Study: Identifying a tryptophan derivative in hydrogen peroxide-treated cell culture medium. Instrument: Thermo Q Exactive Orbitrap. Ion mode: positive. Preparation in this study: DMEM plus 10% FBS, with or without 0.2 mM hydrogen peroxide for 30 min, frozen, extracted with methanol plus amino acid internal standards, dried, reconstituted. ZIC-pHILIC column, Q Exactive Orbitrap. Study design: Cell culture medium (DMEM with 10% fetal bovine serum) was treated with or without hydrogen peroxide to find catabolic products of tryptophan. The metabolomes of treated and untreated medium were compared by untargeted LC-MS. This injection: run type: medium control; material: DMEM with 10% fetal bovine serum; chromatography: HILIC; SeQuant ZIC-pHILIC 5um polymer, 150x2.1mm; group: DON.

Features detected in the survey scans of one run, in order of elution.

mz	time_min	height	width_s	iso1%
204.1378	3.21	2.8e5	14	-
167.9934	3.21	2.7e5	10	-
360.0595	3.21	2.6e5	11	-
237.1689	3.21	2.2e5	9	-
224.0191	3.21	2.1e5	14	-
295.0558	3.21	1.9e5	12	-
277.1271	3.21	1.8e5	11	-
266.1714	3.21	1.8e5	9	-
200.0847	3.21	1.5e5	9	-
198.1847	3.21	1.4e5	11	-
324.2006	3.21	1.4e5	14	-
204.1225	3.21	1.4e5	10	-
158.0743	3.21	1.3e5	9	-
144.1018	3.21	1.3e5	12	-
89.0714	3.21	1.2e5	12	-
172.1462	3.21	1.1e5	8	-
281.1949	3.21	1.0e5	11	-
276.1797	3.21	9.7e4	22	-
218.0808	3.21	9.3e4	9	-
279.1331	3.21	8.3e4	10	-
383.3005	3.21	7.1e4	6	-
272.1482	3.21	6.6e4	14	-
233.0948	3.21	6.6e4	6	-
190.1221	3.21	6.6e4	9	-
222.1482	3.21	6.4e4	15	-
188.1641	3.21	6.2e4	10	-
227.1748	3.21	5.9e4	12	-
202.1797	3.21	5.5e4	14	-
196.1328	3.21	5.3e4	14	-
245.0947	3.21	4.9e4	6	-
192.1013	3.23	2.4e5	12	-
203.0843	3.23	1.8e5	11	-
230.2472	3.23	1.6e5	15	-
169.1221	3.23	1.4e5	25	-
237.1226	3.23	9.9e4	11	-
187.1322	3.23	7.6e4	14	-
199.1437	3.23	7.2e4	18	-
299.1090	3.23	6.2e4	7	-
241.1899	3.23	5.6e4	6	-
224.0910	3.23	5.6e4	6	-
226.1642	3.26	3.0e5	9	-
279.1694	3.26	2.2e5	11	-
343.2943	3.26	2.1e5	12	-
253.0455	3.26	1.9e5	12	-
217.1177	3.26	1.8e5	9	-
207.1123	3.26	1.7e5	10	-
228.1045	3.26	1.6e5	7	-
179.1274	3.26	1.5e5	14	-
176.0702	3.26	1.4e5	11	-
237.0143	3.26	1.1e5	11	-
280.1745	3.26	1.0e5	19	-
227.1383	3.26	8.8e4	17	-
90.0554	3.26	7.4e4	7	-
255.0070	3.26	7.0e4	17	-
191.0843	3.26	6.9e4	7	-
204.1589	3.26	5.0e4	9	-
268.1744	3.28	2.1e5	12	-
371.2528	3.28	1.6e5	9	-
115.0756	3.28	1.6e5	30	-
136.0868	3.28	1.2e5	18	-
115.0868	3.28	1.2e5	14	-
123.1169	3.28	1.1e5	36	-
229.1176	3.28	1.0e5	10	-
228.1157	3.28	9.3e4	7	-
165.1020	3.28	8.3e4	14	-
173.1104	3.28	7.9e4	8	-
194.1535	3.28	7.8e4	19	-
179.1175	3.28	7.7e4	20	-
243.1696	3.28	6.2e4	11	-
247.1532	3.31	2.5e5	10	-
186.1119	3.31	1.0e5	28	-
240.1586	3.31	6.8e4	14	-
85.0653	3.31	6.1e4	20	-
128.1070	3.34	2.7e5	10	-
256.0960	3.34	2.3e5	17	-
131.1179	3.34	1.6e5	10	-
248.1272	3.34	1.4e5	8	-
211.1225	3.34	1.3e5	16	-
114.0552	3.34	1.3e5	8	-
182.0809	3.34	1.2e5	11	-
232.1538	3.34	1.1e5	11	-
309.1898	3.34	1.1e5	8	-
249.1326	3.34	1.1e5	10	-
220.1536	3.34	8.9e4	10	-
164.0737	3.34	7.8e4	7	-
86.0969	3.34	6.7e4	21	-
199.0532	3.34	6.7e4	14	-
162.0909	3.34	3.5e4	11	-
185.1169	3.36	3.0e5	13	-
233.1378	3.36	2.8e5	7	-
197.1167	3.36	2.8e5	8	-
220.1326	3.36	2.4e5	11	-
212.1391	3.36	2.4e5	7	-
180.1015	3.36	2.4e5	21	-
155.1064	3.36	2.2e5	22	-
174.1485	3.36	2.1e5	13	-
227.1272	3.36	2.0e5	22	-
208.0962	3.36	1.9e5	11	-
342.2377	3.36	1.7e5	7	-
111.1171	3.36	1.7e5	10	-
158.1173	3.36	1.7e5	14	-
271.1756	3.36	1.6e5	10	-
179.1063	3.36	1.6e5	11	-
274.2730	3.36	1.5e5	20	-
256.7055	3.36	1.5e5	20	-
213.1116	3.36	1.4e5	10	-
383.7330	3.36	1.3e5	10	61
453.3420	3.36	1.2e5	9	-
151.1115	3.36	1.1e5	28	-
206.0569	3.36	1.1e5	7	-
266.1591	3.36	1.1e5	10	-
356.2262	3.36	1.1e5	5	-
243.1220	3.36	1.1e5	10	-
325.2001	3.36	1.1e5	11	-
170.1173	3.36	1.0e5	14	-
257.1373	3.36	1.0e5	10	-
292.1745	3.36	1.0e5	24	-
245.1377	3.36	1.0e5	13	-
228.1588	3.36	1.0e5	14	-
271.1530	3.36	9.9e4	28	-
131.0703	3.36	9.6e4	18	-
200.1276	3.36	9.1e4	19	-
139.1116	3.36	9.1e4	37	-
250.1640	3.36	9.1e4	9	-
263.1480	3.36	9.0e4	19	-
109.0651	3.36	8.1e4	22	-
356.2783	3.36	8.1e4	8	-
210.1120	3.36	7.7e4	13	-
149.0959	3.36	7.6e4	16	-
207.1011	3.36	7.5e4	14	-
362.7277	3.36	7.4e4	8	-
173.1170	3.36	7.1e4	17	-
236.1274	3.36	6.9e4	28	-
219.1121	3.36	6.8e4	13	-
218.0952	3.36	6.8e4	8	-
168.1016	3.36	6.7e4	8	-
284.1465	3.36	6.1e4	11	-
198.1118	3.36	6.0e4	29	-
258.1116	3.36	5.9e4	9	-
120.0809	3.36	5.7e4	18	-
127.0742	3.36	5.5e4	24	-
196.1538	3.36	5.5e4	16	-
193.1330	3.36	5.2e4	15	-
286.1428	3.36	4.9e4	11	-
95.0496	3.36	4.5e4	11	-
251.1481	3.39	3.3e5	7	-
282.1360	3.39	3.1e5	9	-
282.1709	3.39	3.0e5	8	-
198.1483	3.39	2.9e5	7	-
323.1687	3.39	2.9e5	9	-
261.1297	3.39	2.9e5	7	-
340.1954	3.39	2.7e5	9	-
216.1589	3.39	2.7e5	9	-
169.0856	3.39	2.7e5	9	-
199.0959	3.39	2.4e5	12	-
229.1541	3.39	2.3e5	11	-
202.0856	3.39	2.3e5	5	-
219.1221	3.39	2.3e5	8	-
230.1491	3.39	2.1e5	8	-
364.1952	3.39	2.1e5	7	-
165.0908	3.39	2.1e5	9	-
236.1487	3.39	2.0e5	8	-
234.1330	3.39	1.9e5	9	-
107.0494	3.39	1.8e5	14	-
141.0908	3.39	1.7e5	10	-
153.0906	3.39	1.7e5	9	-
101.0601	3.39	1.6e5	9	-
171.1012	3.39	1.6e5	8	-
161.1281	3.39	1.5e5	7	-
111.0807	3.39	1.5e5	11	-
176.0913	3.39	1.4e5	7	-
199.1323	3.39	1.3e5	30	-
260.1486	3.39	1.3e5	9	-
282.1133	3.39	1.3e5	10	-
221.1376	3.39	1.3e5	15	-
225.9982	3.39	1.3e5	7	-
261.0685	3.39	1.3e5	5	-
202.1432	3.39	1.2e5	17	-
252.1224	3.39	1.1e5	13	-
184.1327	3.39	1.1e5	28	-
181.0856	3.39	1.1e5	11	-
209.1167	3.39	1.0e5	33	-
111.0919	3.39	9.9e4	12	-
281.1587	3.39	9.7e4	7	-
157.0970	3.39	9.7e4	20	-
369.1505	3.39	9.3e4	7	-
257.1484	3.39	9.2e4	10	-
72.0450	3.39	9.2e4	14	-
111.0443	3.39	8.6e4	7	-
187.0960	3.39	8.5e4	17	-
197.0028	3.39	8.5e4	10	-
189.1118	3.39	8.3e4	21	-
125.0962	3.39	8.2e4	18	-
244.1537	3.39	8.1e4	27	-
281.1743	3.39	8.0e4	9	-
222.1329	3.39	7.6e4	15	-
83.0497	3.39	7.6e4	10	-
295.1895	3.39	7.1e4	10	-
213.1229	3.39	7.0e4	10	-
151.1226	3.39	6.8e4	12	-
265.1284	3.39	6.8e4	9	-
226.1432	3.39	6.2e4	7	-
136.0616	3.39	6.2e4	28	-
185.1281	3.39	6.0e4	18	-
98.0604	3.39	5.5e4	24	-
151.0751	3.39	4.9e4	38	-
288.1430	3.39	4.4e4	7	-
307.0955	3.39	3.9e4	18	-
296.1693	3.42	3.0e5	23	-
342.2626	3.42	2.4e5	8	30
229.0853	3.42	2.0e5	14	-
173.1281	3.42	1.3e5	15	-
196.0961	3.42	1.2e5	14	-
238.0345	3.42	9.7e4	14	-
212.0380	3.42	9.5e4	28	-
228.1010	3.42	7.3e4	39	-
183.1123	3.42	6.3e4	14	-
201.1593	3.42	6.3e4	25	-
125.0710	3.45	1.5e5	53	-
250.0501	3.47	2.2e5	28	-
192.1225	3.49	1.8e5	24	-
354.1434	3.49	1.6e5	27	27
212.0195	3.49	1.3e5	12	-
307.1139	3.49	1.0e5	18	-
161.0740	3.49	1.0e5	21	-
212.0395	3.49	1.0e5	14	-
127.0865	3.49	7.1e4	19	-
191.0910	3.49	6.5e4	12	-
214.0984	3.49	6.5e4	19	-
194.0842	3.49	5.5e4	40	-
228.2314	3.49	4.9e4	116	-
137.9835	3.49	4.6e4	24	-
216.1953	3.49	3.5e4	7	-
226.1277	3.49	3.3e4	15	-
166.0859	3.52	2.2e5	18	-
123.0403	3.52	2.0e5	26	-
219.1155	3.52	1.6e5	17	-
136.0755	3.52	8.2e4	33	-
285.1323	3.52	7.0e4	14	-
181.0644	3.52	6.9e4	12	-
216.1337	3.52	6.5e4	19	-
205.1694	3.52	6.2e4	13	-
203.2225	3.52	5.7e4	10	-
298.1130	3.52	4.3e4	16	-
272.1117	3.52	4.2e4	25	-
186.1235	3.52	4.2e4	9	-
152.0815	3.52	3.6e4	48	-
113.0598	3.52	3.2e4	9	-
746.6030	3.52	3.0e4	11	-
125.0379	3.52	2.9e4	9	-
239.0300	3.54	1.7e5	22	-
195.2723	3.54	1.3e5	11	-
134.0891	3.54	1.1e5	20	-
174.0910	3.54	1.0e5	14	-
150.0546	3.54	1.0e5	11	-
198.1295	3.54	1.0e5	20	-
160.1328	3.54	7.4e4	14	-
142.1225	3.54	6.0e4	29	-
218.1073	3.54	5.8e4	19	-
202.1542	3.54	4.7e4	19	-
87.0445	3.54	4.1e4	20	-
166.9798	3.54	3.9e4	15	-
304.2471	3.54	3.5e4	78	-
167.9933	3.54	3.4e4	11	-
209.0679	3.54	2.9e4	33	-
206.0660	3.54	2.8e4	8	-
166.0972	3.57	1.3e5	16	-
191.1385	3.57	1.2e5	22	-
170.0921	3.57	6.8e4	19	-
216.0795	3.57	6.2e4	22	-
236.0722	3.57	4.8e4	35	-
168.9455	3.57	4.5e4	23	-
150.0911	3.57	3.7e4	28	-
182.1380	3.57	3.6e4	16	-
353.4300	3.57	3.3e4	25	-
198.1487	3.57	3.3e4	7	-
231.1334	3.57	2.5e4	33	-
212.2054	3.59	1.8e5	15	-
215.9774	3.59	1.1e5	12	-
144.9273	3.59	6.3e4	61	-
163.1225	3.59	5.7e4	14	-
159.1569	3.59	5.6e4	117	-
222.0035	3.59	5.0e4	11	-
169.1080	3.59	3.4e4	11	-
226.1943	3.59	3.3e4	21	-
180.1124	3.59	3.3e4	17	-
444.4035	3.59	3.2e4	14	-
904.7847	3.59	3.0e4	25	-
238.1640	3.62	2.5e5	21	-
224.1485	3.62	1.8e5	32	-
207.1222	3.62	1.7e5	36	-
196.0752	3.62	1.4e5	11	-
300.9910	3.62	1.1e5	18	-
330.9474	3.62	9.0e4	41	-
192.0652	3.62	5.9e4	25	-
146.0597	3.62	5.1e4	12	-
263.0806	3.62	4.2e4	14	-
215.1567	3.62	3.9e4	15	-
313.1747	3.62	3.5e4	33	-
188.0704	3.62	3.4e4	14	-
461.6227	3.62	3.4e4	28	-
152.1278	3.64	1.6e5	15	-
135.1014	3.64	1.5e5	16	-
191.0914	3.64	9.5e4	16	-
138.0911	3.64	7.6e4	41	-
314.1795	3.64	7.5e4	21	-
131.0895	3.64	6.9e4	19	-
147.1125	3.64	6.9e4	20	-
171.0761	3.64	6.6e4	14	-
419.3142	3.64	6.0e4	92	-
84.0643	3.64	5.9e4	68	-
194.3691	3.64	5.7e4	21	-
203.2228	3.64	5.6e4	14	-
195.8793	3.64	5.4e4	20	-
145.1282	3.64	3.6e4	17	-
186.1851	3.64	3.4e4	24	-
203.1079	3.64	3.3e4	12	-
94.0455	3.64	2.8e4	46	-
202.0636	3.64	2.8e4	11	-
195.8729	3.64	2.5e4	17	-
136.0214	3.66	2.4e5	21	-
172.0964	3.66	4.7e4	52	-
194.0364	3.66	4.5e4	10	-
114.1135	3.66	3.9e4	14	-
202.1794	3.66	3.8e4	22	-
176.1275	3.66	3.1e4	14	-
190.0494	3.68	1.4e5	21	-
166.0651	3.68	1.1e5	27	-
213.0725	3.68	1.0e5	17	-
180.0439	3.68	7.0e4	35	-
134.0711	3.68	6.9e4	14	-
246.2420	3.68	6.3e4	19	-
160.0536	3.68	3.8e4	9	-
89.0795	3.68	3.0e4	20	-
320.2420	3.68	3.0e4	13	-
155.1175	3.68	2.9e4	16	-
74.0854	3.68	2.5e4	24	-
236.0908	3.70	2.8e5	39	13
152.0160	3.70	1.4e5	5	-
256.9286	3.70	6.6e4	10	-
298.3457	3.70	5.8e4	33	-
217.1540	3.70	5.0e4	61	-
141.0655	3.70	3.9e4	14	-
148.0390	3.70	3.2e4	9	-
148.0965	3.70	2.9e4	43	-
237.1324	3.70	2.9e4	10	-
225.0142	3.72	7.3e4	12	-
184.1442	3.72	7.2e4	13	-
218.1381	3.72	6.0e4	38	-
332.9454	3.72	4.1e4	31	-
182.0918	3.72	4.0e4	24	-
264.1431	3.72	3.4e4	19	-
72.0450	3.72	3.3e4	7	-
449.2198	3.72	3.3e4	73	-
281.1582	3.72	3.1e4	12	-
194.3752	3.72	3.1e4	14	-
130.1589	3.72	2.9e4	30	-
243.9463	3.72	2.7e4	12	-
162.0580	3.74	3.2e5	38	-
103.0869	3.74	2.2e5	15	-
195.0590	3.74	2.1e5	14	-
178.1070	3.74	1.0e5	19	-
75.1004	3.74	6.8e4	94	-
256.0579	3.74	4.6e4	45	-
227.1746	3.74	4.4e4	23	-
129.1022	3.74	4.3e4	33	-
114.0694	3.74	4.1e4	12	-
145.0651	3.74	4.0e4	12	-
143.0866	3.74	4.0e4	12	-
258.0728	3.74	3.6e4	17	-
172.1441	3.74	3.1e4	17	-
257.0984	3.77	1.2e5	24	-
124.0757	3.77	6.1e4	21	-
105.0426	3.77	5.0e4	24	-
206.1380	3.77	4.8e4	46	-
176.0702	3.77	4.5e4	39	-
247.0527	3.77	4.1e4	23	-
126.0914	3.77	4.0e4	30	-
144.9500	3.77	2.9e4	10	-
354.4080	3.77	2.8e4	47	-
78.9562	3.77	2.8e4	187	-
237.1225	3.77	2.7e4	67	-
221.1689	3.79	1.6e5	38	-
228.1335	3.79	8.0e4	21	-
129.0658	3.79	7.2e4	22	-
189.1230	3.79	6.3e4	24	-
211.9797	3.79	3.2e4	6	-
279.1580	3.79	2.9e4	77	-
232.1536	3.79	2.7e4	13	-
195.2701	3.81	2.4e5	8	-
208.1171	3.81	8.6e4	27	-
225.9472	3.81	6.9e4	30	-
141.1020	3.81	4.6e4	20	-
329.0042	3.81	3.3e4	36	-
253.1465	3.81	2.8e4	28	-
223.9489	3.83	1.6e5	32	-
163.0385	3.83	3.2e4	12	-
212.0386	3.85	5.7e4	26	-
169.1329	3.85	2.5e4	8	-
221.6707	3.87	4.9e4	36	-
